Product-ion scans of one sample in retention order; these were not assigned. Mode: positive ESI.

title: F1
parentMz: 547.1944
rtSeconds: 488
ms2:
- [172.984, 4]
- [177.113, 6]
- [233.081, 10]
- [261.054, 5]
- [261.106, 8]
- [307.147, 6]
- [313.190, 4]
- [337.106, 100]
- [337.144, 9]
- [337.167, 6]
- [338.109, 14]
- [339.116, 5]
- [339.287, 4]
- [466.694, 4]
- [545.404, 5]

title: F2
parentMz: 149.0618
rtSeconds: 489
ms2:
- [91.059, 8]
- [102.054, 5]
- [103.883, 8]
- [105.035, 16]
- [105.072, 4]
- [106.038, 4]
- [115.960, 4]
- [116.972, 10]
- [138.172, 10]
- [149.062, 100]

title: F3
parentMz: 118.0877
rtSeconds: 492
ms2:
- [76.752, 8]
- [118.088, 100]

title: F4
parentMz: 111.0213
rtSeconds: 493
ms2:
- [83.971, 78]
- [89.005, 93]
- [97.011, 87]
- [97.954, 64]
- [98.960, 76]
- [99.942, 24]
- [100.011, 100]
- [102.907, 84]
- [106.013, 25]
- [109.016, 34]
- [109.047, 12]

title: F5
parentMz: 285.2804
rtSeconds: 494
ms2:
- [89.059, 15]
- [93.069, 11]
- [95.084, 14]
- [102.075, 12]
- [103.078, 12]
- [107.086, 11]
- [109.105, 12]
- [111.074, 12]
- [125.096, 11]
- [139.114, 17]
- [143.103, 11]
- [149.134, 22]
- [163.074, 11]
- [163.150, 11]
- [194.108, 13]
- [210.209, 11]
- [230.871, 12]
- [235.204, 11]
- [243.883, 12]
- [261.894, 12]
- [266.267, 12]
- [285.282, 100]

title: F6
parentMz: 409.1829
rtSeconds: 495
ms2:
- [109.058, 11]
- [116.053, 26]
- [123.123, 13]
- [130.069, 11]
- [147.119, 13]
- [151.068, 17]
- [162.040, 15]
- [172.117, 100]
- [173.123, 18]
- [174.112, 17]
- [175.150, 11]
- [181.017, 19]
- [181.087, 15]
- [204.093, 14]
- [221.026, 13]
- [221.147, 11]
- [232.084, 18]
- [233.084, 13]
- [273.273, 12]
- [281.224, 13]
- [391.088, 15]
- [391.346, 15]

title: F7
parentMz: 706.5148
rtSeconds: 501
ms2:
- [101.097, 9]
- [108.088, 12]
- [115.079, 12]
- [117.092, 29]
- [137.111, 12]
- [166.129, 14]
- [175.135, 38]
- [176.139, 10]
- [184.073, 11]
- [204.155, 14]
- [217.180, 9]
- [224.170, 11]
- [231.158, 9]
- [233.174, 29]
- [234.181, 12]
- [262.197, 22]
- [286.855, 9]
- [291.216, 19]
- [337.103, 12]
- [365.139, 100]
- [366.140, 17]
- [703.954, 12]

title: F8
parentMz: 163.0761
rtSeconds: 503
ms2:
- [99.920, 7]
- [104.860, 16]
- [104.890, 4]
- [105.035, 15]
- [145.051, 14]
- [145.995, 14]
- [150.961, 17]
- [163.076, 100]

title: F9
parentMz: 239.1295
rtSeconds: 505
ms2:
- [93.069, 9]
- [99.047, 13]
- [105.034, 42]
- [106.037, 12]
- [113.059, 12]
- [117.095, 13]
- [129.083, 13]
- [145.067, 15]
- [163.078, 100]
- [163.117, 13]
- [164.078, 25]
- [166.135, 10]
- [175.110, 4]
- [180.814, 4]
- [182.116, 10]
- [195.117, 13]
- [203.111, 12]
- [221.138, 12]
- [222.147, 12]
- [224.104, 12]
- [239.128, 21]

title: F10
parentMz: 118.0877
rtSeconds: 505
ms2:
- [102.365, 1]
- [118.088, 100]

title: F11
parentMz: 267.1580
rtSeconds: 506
ms2:
- [83.108, 11]
- [93.071, 10]
- [95.099, 15]
- [98.986, 11]
- [105.037, 15]
- [105.083, 10]
- [109.105, 11]
- [111.116, 7]
- [126.961, 10]
- [161.090, 17]
- [183.115, 10]
- [190.000, 9]
- [207.125, 15]
- [207.821, 12]
- [210.125, 9]
- [224.119, 17]
- [230.137, 12]
- [249.156, 13]
- [250.188, 11]
- [251.198, 19]
- [265.148, 8]
- [267.159, 100]

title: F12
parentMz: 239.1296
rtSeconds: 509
ms2:
- [89.074, 11]
- [105.034, 58]
- [106.039, 26]
- [112.139, 11]
- [117.089, 28]
- [121.102, 5]
- [123.081, 16]
- [142.128, 17]
- [145.105, 15]
- [163.078, 100]
- [164.081, 10]
- [165.126, 16]
- [181.092, 10]
- [181.127, 14]
- [212.095, 15]
- [214.994, 8]
- [220.066, 13]
- [220.143, 12]
- [221.109, 10]
- [239.126, 12]

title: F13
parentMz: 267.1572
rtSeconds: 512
ms2:
- [81.069, 17]
- [98.984, 16]
- [99.043, 15]
- [102.122, 13]
- [111.116, 15]
- [118.046, 14]
- [133.874, 16]
- [147.124, 19]
- [160.977, 14]
- [166.796, 21]
- [182.194, 23]
- [183.100, 17]
- [183.137, 18]
- [190.009, 15]
- [207.145, 19]
- [209.113, 20]
- [225.147, 11]
- [232.142, 18]
- [249.014, 18]
- [249.146, 16]
- [251.161, 13]
- [267.158, 100]

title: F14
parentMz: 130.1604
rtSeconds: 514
ms2:
- [86.099, 9]
- [90.069, 4]
- [95.088, 3]
- [111.020, 4]
- [112.913, 2]
- [112.928, 1]
- [130.161, 100]

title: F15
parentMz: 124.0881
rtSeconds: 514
ms2:
- [107.061, 2]
- [115.981, 10]
- [124.088, 100]

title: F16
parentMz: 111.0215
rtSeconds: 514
ms2:
- [92.950, 92]
- [99.942, 23]
- [100.011, 29]
- [102.023, 47]
- [102.043, 48]
- [106.011, 100]
- [109.018, 74]

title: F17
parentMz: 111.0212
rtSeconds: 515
ms2:
- [76.916, 11]
- [88.005, 69]
- [89.002, 19]
- [91.006, 12]
- [92.006, 16]
- [97.011, 100]
- [98.010, 34]
- [98.047, 15]
- [98.092, 17]
- [100.013, 27]
- [100.087, 13]
- [100.910, 18]
- [101.008, 15]
- [106.016, 18]
- [107.015, 18]
- [109.017, 22]
- [111.022, 33]

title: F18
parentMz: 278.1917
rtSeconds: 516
ms2:
- [89.100, 25]
- [91.059, 18]
- [105.074, 40]
- [117.071, 15]
- [135.123, 17]
- [141.066, 23]
- [141.089, 17]
- [149.029, 30]
- [155.086, 23]
- [180.092, 18]
- [191.086, 17]
- [192.091, 21]
- [203.083, 16]
- [205.100, 15]
- [206.108, 18]
- [218.107, 13]
- [225.120, 17]
- [233.133, 20]
- [241.888, 18]
- [261.228, 14]
- [263.278, 17]
- [278.192, 100]

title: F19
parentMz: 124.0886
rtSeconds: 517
ms2:
- [115.076, 12]
- [124.088, 100]

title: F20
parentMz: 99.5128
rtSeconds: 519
ms2:
- [84.947, 100]

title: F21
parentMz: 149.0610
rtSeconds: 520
ms2:
- [100.948, 9]
- [105.033, 29]
- [106.036, 8]
- [109.074, 10]
- [116.990, 8]
- [119.867, 2]
- [149.062, 100]

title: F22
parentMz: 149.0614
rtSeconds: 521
ms2:
- [105.035, 57]
- [107.061, 14]
- [116.968, 10]
- [131.048, 14]
- [149.061, 100]

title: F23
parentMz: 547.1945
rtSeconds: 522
ms2:
- [233.077, 22]
- [239.234, 4]
- [307.153, 5]
- [337.106, 100]
- [338.110, 24]
- [339.111, 9]
- [505.330, 4]

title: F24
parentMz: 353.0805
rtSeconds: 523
ms2:
- [101.060, 38]
- [113.080, 32]
- [151.100, 37]
- [167.910, 29]
- [181.004, 31]
- [182.022, 31]
- [221.112, 34]
- [243.052, 30]
- [261.115, 29]
- [268.021, 39]
- [284.295, 25]
- [285.030, 29]
- [331.301, 30]
- [334.086, 26]
- [334.312, 31]
- [336.287, 37]
- [344.654, 25]
- [351.113, 49]
- [351.157, 24]
- [351.214, 100]
- [351.259, 33]
- [351.315, 38]

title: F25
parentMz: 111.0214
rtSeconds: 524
ms2:
- [98.006, 71]
- [99.910, 18]
- [106.015, 83]
- [109.022, 100]

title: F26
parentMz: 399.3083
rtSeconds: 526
ms2:
- [95.086, 10]
- [129.056, 12]
- [162.152, 12]
- [162.907, 9]
- [169.017, 9]
- [191.197, 18]
- [217.198, 11]
- [230.862, 11]
- [233.075, 12]
- [235.073, 10]
- [244.172, 14]
- [253.156, 14]
- [261.108, 15]
- [288.193, 9]
- [289.136, 14]
- [303.129, 15]
- [337.094, 11]
- [353.224, 14]
- [359.261, 13]
- [379.334, 9]
- [381.330, 10]
- [399.309, 100]

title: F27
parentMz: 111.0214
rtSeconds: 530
ms2:
- [86.941, 69]
- [97.013, 100]
- [111.019, 80]

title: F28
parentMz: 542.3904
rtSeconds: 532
ms2:
- [87.046, 28]
- [99.082, 56]
- [117.093, 85]
- [139.079, 33]
- [175.133, 46]
- [186.128, 79]
- [187.131, 35]
- [196.150, 31]
- [209.136, 35]
- [215.149, 34]
- [233.183, 38]
- [244.168, 55]
- [273.194, 32]
- [287.195, 29]
- [293.220, 34]
- [306.217, 34]
- [313.198, 33]
- [360.247, 44]
- [380.240, 33]
- [389.252, 37]
- [447.295, 64]
- [505.338, 100]

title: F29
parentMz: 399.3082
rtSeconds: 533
ms2:
- [117.959, 5]
- [125.001, 8]
- [129.090, 5]
- [137.139, 9]
- [175.118, 6]
- [284.272, 8]
- [296.291, 6]
- [316.123, 5]
- [349.231, 7]
- [351.251, 6]
- [353.269, 7]
- [355.211, 6]
- [356.351, 6]
- [357.725, 9]
- [358.147, 5]
- [359.107, 6]
- [365.338, 7]
- [379.318, 9]
- [380.213, 7]
- [381.334, 6]
- [397.292, 12]
- [399.308, 100]

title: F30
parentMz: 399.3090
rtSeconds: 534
ms2:
- [133.086, 7]
- [146.120, 7]
- [153.995, 6]
- [166.122, 7]
- [171.898, 9]
- [187.142, 5]
- [233.080, 9]
- [238.994, 5]
- [246.102, 6]
- [252.075, 6]
- [261.105, 9]
- [264.062, 6]
- [269.148, 5]
- [315.194, 6]
- [321.123, 6]
- [331.192, 6]
- [337.105, 6]
- [357.138, 5]
- [388.710, 9]
- [397.348, 6]
- [397.386, 10]
- [399.307, 100]

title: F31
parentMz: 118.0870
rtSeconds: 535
ms2:
- [92.008, 17]
- [101.062, 12]
- [101.092, 28]
- [118.089, 100]

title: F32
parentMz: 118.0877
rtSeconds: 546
ms2:
- [94.227, 3]
- [106.523, 15]
- [113.745, 11]
- [118.086, 100]

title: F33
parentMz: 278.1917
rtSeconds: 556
ms2:
- [105.069, 20]
- [107.966, 7]
- [117.073, 7]
- [132.001, 7]
- [156.111, 11]
- [167.087, 5]
- [179.100, 6]
- [183.137, 7]
- [190.083, 7]
- [191.089, 16]
- [192.116, 6]
- [193.095, 6]
- [194.108, 5]
- [204.098, 6]
- [205.099, 13]
- [211.127, 6]
- [218.110, 6]
- [233.135, 7]
- [246.910, 7]
- [256.975, 6]
- [260.165, 9]
- [278.191, 100]

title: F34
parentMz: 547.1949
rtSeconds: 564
ms2:
- [130.173, 4]
- [204.158, 5]
- [233.080, 12]
- [235.131, 8]
- [252.160, 4]
- [261.140, 4]
- [290.716, 6]
- [337.105, 100]
- [338.109, 21]
- [339.106, 5]
- [493.252, 5]

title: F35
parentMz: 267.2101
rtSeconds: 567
ms2:
- [77.966, 10]
- [123.140, 11]
- [132.093, 7]
- [136.140, 7]
- [151.109, 10]
- [166.161, 11]
- [169.163, 6]
- [194.206, 6]
- [198.978, 8]
- [210.163, 7]
- [221.199, 9]
- [233.196, 8]
- [249.156, 10]
- [249.192, 16]
- [265.197, 7]
- [267.210, 100]

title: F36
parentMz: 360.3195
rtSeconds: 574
ms2:
- [76.985, 5]
- [105.075, 20]
- [133.895, 7]
- [145.885, 6]
- [163.138, 100]
- [164.145, 13]
- [171.172, 6]
- [189.120, 7]
- [190.976, 7]
- [193.128, 5]
- [214.174, 8]
- [222.164, 5]
- [265.280, 5]
- [291.265, 5]
- [299.301, 6]
- [303.252, 6]
- [313.249, 6]
- [323.337, 6]
- [324.952, 5]
- [325.339, 6]
- [343.281, 9]
- [358.335, 7]

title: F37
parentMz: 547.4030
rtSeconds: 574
ms2:
- [232.870, 4]
- [233.169, 14]
- [237.226, 4]
- [337.236, 100]
- [337.295, 5]
- [338.237, 27]
- [339.240, 6]
- [371.308, 6]
- [380.890, 4]

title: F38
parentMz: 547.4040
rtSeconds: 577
ms2:
- [133.971, 5]
- [143.839, 5]
- [175.220, 5]
- [209.164, 5]
- [216.766, 4]
- [230.999, 5]
- [233.170, 21]
- [234.177, 7]
- [234.213, 6]
- [249.244, 5]
- [261.209, 5]
- [261.270, 6]
- [309.296, 6]
- [337.234, 100]
- [337.294, 6]
- [338.238, 18]
- [365.276, 5]
- [367.281, 5]
- [383.358, 5]
- [464.856, 5]
- [545.545, 4]
- [545.658, 5]

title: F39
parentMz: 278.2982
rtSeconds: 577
ms2:
- [84.116, 13]
- [92.092, 11]
- [105.111, 35]
- [138.145, 12]
- [141.124, 17]
- [178.150, 14]
- [180.162, 15]
- [183.070, 12]
- [183.169, 13]
- [191.161, 29]
- [203.161, 13]
- [205.181, 28]
- [215.173, 13]
- [215.229, 13]
- [217.186, 11]
- [218.190, 25]
- [221.202, 13]
- [233.223, 40]
- [234.225, 16]
- [257.198, 11]
- [262.251, 13]
- [278.301, 100]

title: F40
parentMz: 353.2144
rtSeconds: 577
ms2:
- [96.957, 16]
- [152.162, 18]
- [195.197, 14]
- [207.179, 18]
- [217.167, 15]
- [223.209, 12]
- [224.214, 14]
- [228.200, 22]
- [233.162, 14]
- [235.215, 13]
- [285.909, 16]
- [333.329, 13]
- [334.337, 13]
- [335.403, 13]
- [337.336, 13]
- [347.416, 14]
- [350.335, 12]
- [351.221, 17]
- [351.257, 15]
- [351.349, 100]
- [351.393, 13]
- [353.218, 23]

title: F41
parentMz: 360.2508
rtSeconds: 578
ms2:
- [100.140, 5]
- [105.054, 30]
- [106.060, 8]
- [109.126, 7]
- [137.137, 6]
- [149.085, 6]
- [156.168, 7]
- [157.131, 8]
- [162.999, 7]
- [163.108, 100]
- [164.113, 20]
- [165.115, 5]
- [172.155, 14]
- [172.173, 5]
- [190.938, 5]
- [216.964, 6]
- [292.283, 5]
- [296.293, 7]
- [314.271, 5]
- [341.120, 5]
- [343.214, 9]
- [358.362, 5]

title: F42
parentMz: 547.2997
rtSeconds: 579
ms2:
- [158.998, 5]
- [167.111, 4]
- [195.110, 5]
- [209.072, 4]
- [233.126, 22]
- [305.181, 4]
- [336.268, 5]
- [337.172, 100]
- [337.211, 6]
- [338.176, 38]
- [339.182, 5]
- [369.420, 4]
- [379.248, 4]
- [533.549, 5]
- [545.494, 5]

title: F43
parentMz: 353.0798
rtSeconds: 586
ms2:
- [102.138, 14]
- [118.085, 15]
- [150.073, 12]
- [183.904, 22]
- [215.068, 10]
- [220.964, 12]
- [223.804, 11]
- [231.131, 14]
- [270.216, 13]
- [295.187, 11]
- [309.192, 14]
- [311.167, 10]
- [322.385, 12]
- [333.207, 11]
- [334.217, 10]
- [335.246, 10]
- [348.006, 10]
- [351.087, 13]
- [351.129, 16]
- [351.214, 100]
- [351.280, 17]
- [353.078, 34]

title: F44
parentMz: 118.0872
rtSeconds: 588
ms2:
- [90.058, 14]
- [104.006, 4]
- [118.086, 100]

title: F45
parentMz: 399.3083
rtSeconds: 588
ms2:
- [96.920, 19]
- [105.886, 20]
- [197.971, 28]
- [209.130, 31]
- [211.153, 20]
- [216.797, 24]
- [225.079, 21]
- [233.075, 19]
- [234.924, 19]
- [257.128, 24]
- [295.180, 21]
- [298.314, 20]
- [337.128, 24]
- [341.230, 19]
- [352.798, 20]
- [377.817, 21]
- [381.284, 20]
- [396.042, 23]
- [397.305, 24]
- [397.340, 25]
- [397.376, 25]
- [399.311, 100]

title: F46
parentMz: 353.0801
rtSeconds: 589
ms2:
- [135.975, 14]
- [151.098, 21]
- [163.079, 20]
- [183.104, 14]
- [230.135, 15]
- [250.125, 15]
- [251.161, 12]
- [272.177, 15]
- [283.140, 12]
- [287.010, 19]
- [293.026, 12]
- [294.129, 12]
- [324.333, 14]
- [333.214, 13]
- [333.824, 13]
- [336.798, 9]
- [337.203, 14]
- [351.139, 11]
- [351.177, 25]
- [351.216, 100]
- [351.280, 12]
- [353.079, 50]

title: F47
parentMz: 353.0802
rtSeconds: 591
ms2:
- [80.949, 13]
- [103.074, 16]
- [158.963, 15]
- [165.943, 15]
- [173.156, 15]
- [184.012, 13]
- [223.133, 16]
- [263.195, 14]
- [281.031, 25]
- [291.114, 15]
- [294.942, 20]
- [305.822, 14]
- [310.242, 18]
- [313.014, 15]
- [315.022, 14]
- [333.200, 17]
- [333.309, 13]
- [334.307, 14]
- [351.124, 25]
- [351.216, 100]
- [351.255, 13]
- [353.076, 26]

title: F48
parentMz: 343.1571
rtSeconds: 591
ms2:
- [105.035, 18]
- [106.040, 12]
- [133.102, 10]
- [151.110, 16]
- [163.078, 100]
- [164.076, 21]
- [173.088, 13]
- [209.150, 11]
- [213.055, 10]
- [222.818, 13]
- [230.168, 10]
- [232.081, 10]
- [254.176, 12]
- [282.713, 15]
- [284.809, 12]
- [294.024, 10]
- [300.815, 10]
- [301.133, 15]
- [309.234, 10]
- [327.204, 17]
- [341.227, 20]
- [341.267, 31]

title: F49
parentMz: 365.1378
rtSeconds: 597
ms2:
- [88.058, 6]
- [90.978, 10]
- [96.924, 4]
- [124.089, 5]
- [127.916, 4]
- [158.968, 4]
- [161.083, 5]
- [162.998, 6]
- [163.074, 4]
- [177.036, 4]
- [184.888, 6]
- [185.885, 4]
- [226.949, 12]
- [228.963, 4]
- [296.093, 4]
- [298.046, 5]
- [309.087, 5]
- [316.113, 4]
- [320.863, 4]
- [346.772, 5]
- [363.145, 4]
- [365.137, 100]

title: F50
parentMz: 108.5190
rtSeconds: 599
ms2:
- [75.944, 19]
- [77.999, 30]
- [86.005, 35]
- [86.077, 8]
- [87.004, 69]
- [87.929, 12]
- [88.004, 26]
- [89.010, 25]
- [90.948, 24]
- [93.963, 24]
- [96.008, 26]
- [96.963, 14]
- [98.013, 100]
- [98.029, 30]
- [98.076, 22]
- [98.905, 10]
- [99.015, 32]
- [106.850, 14]

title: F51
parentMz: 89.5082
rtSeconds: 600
ms2:
- [78.000, 10]
- [87.005, 100]
- [88.006, 9]

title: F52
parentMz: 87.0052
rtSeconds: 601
ms2:
- [74.941, 24]
- [77.001, 27]
- [77.999, 50]
- [87.005, 100]

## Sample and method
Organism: Homo sapiens
Acquired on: maXis
Preparation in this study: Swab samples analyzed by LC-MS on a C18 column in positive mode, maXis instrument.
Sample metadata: method: C18 column, positive mode, maXis; material: swab, mouth
Study: Surferbiome London
